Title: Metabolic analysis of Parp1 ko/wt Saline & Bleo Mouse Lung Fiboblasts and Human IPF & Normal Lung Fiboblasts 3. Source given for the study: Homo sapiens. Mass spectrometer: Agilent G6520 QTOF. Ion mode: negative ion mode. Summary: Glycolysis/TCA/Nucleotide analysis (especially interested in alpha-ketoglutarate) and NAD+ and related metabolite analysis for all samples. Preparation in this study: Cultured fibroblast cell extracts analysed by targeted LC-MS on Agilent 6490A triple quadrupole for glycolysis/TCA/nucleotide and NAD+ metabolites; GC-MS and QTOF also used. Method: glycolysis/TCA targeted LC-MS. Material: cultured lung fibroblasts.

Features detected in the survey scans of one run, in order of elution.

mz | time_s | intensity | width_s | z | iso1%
248.041 | 1395 | 8.5e2 | 22 | - | -
129.091 | 1395 | 5.8e2 | 82 | - | -
310.900 | 1396 | 1.1e3 | 80 | - | -
806.232 | 1396 | 8.5e2 | 13 | - | -
227.202 | 1397 | 6.5e2 | 14 | - | -
171.136 | 1398 | 5.6e2 | 14 | - | -
196.901 | 1398 | 4.9e2 | 35 | - | -
214.916 | 1399 | 5.2e2 | 14 | - | -
121.034 | 1400 | 4.9e2 | 9 | - | -
856.981 | 1401 | 6.8e2 | 61 | - | -
287.913 | 1401 | 5.3e2 | 12 | - | -
982.310 | 1402 | 9.2e2 | 5 | - | -
982.435 | 1402 | 6.4e2 | 8 | - | -
259.919 | 1402 | 5.6e2 | 36 | - | -
186.973 | 1403 | 7.4e2 | 35 | - | -
263.051 | 1404 | 8.0e2 | 11 | - | -
293.889 | 1404 | 5.5e2 | 12 | - | -
263.057 | 1405 | 6.8e2 | 11 | - | -
160.842 | 1406 | 6.8e2 | 13 | - | -
248.047 | 1407 | 7.5e2 | 9 | - | -
270.938 | 1407 | 6.1e2 | 60 | - | -
1010.025 | 1408 | 7.9e2 | 43 | - | -
171.103 | 1408 | 7.4e2 | 16 | - | -
882.033 | 1408 | 6.3e2 | 22 | - | -
173.077 | 1408 | 5.8e2 | 49 | - | -
709.938 | 1408 | 5.3e2 | 15 | - | -
257.818 | 1409 | 7.5e2 | 22 | - | -
856.975 | 1409 | 5.2e2 | 22 | - | -
314.904 | 1409 | 4.9e2 | 10 | - | -
313.907 | 1410 | 4.9e2 | 15 | - | -
116.969 | 1411 | 8.4e2 | 44 | - | -
274.052 | 1411 | 5.6e2 | 12 | - | -
171.133 | 1411 | 5.0e2 | 9 | - | -
364.886 | 1412 | 1.0e3 | 43 | - | -
281.244 | 1412 | 5.2e2 | 21 | - | -
156.946 | 1413 | 1.1e3 | 28 | - | -
257.923 | 1413 | 8.4e2 | 18 | - | -
212.928 | 1413 | 6.5e2 | 49 | - | -
116.929 | 1413 | 5.4e2 | 40 | - | -
311.906 | 1414 | 5.4e2 | 23 | - | -
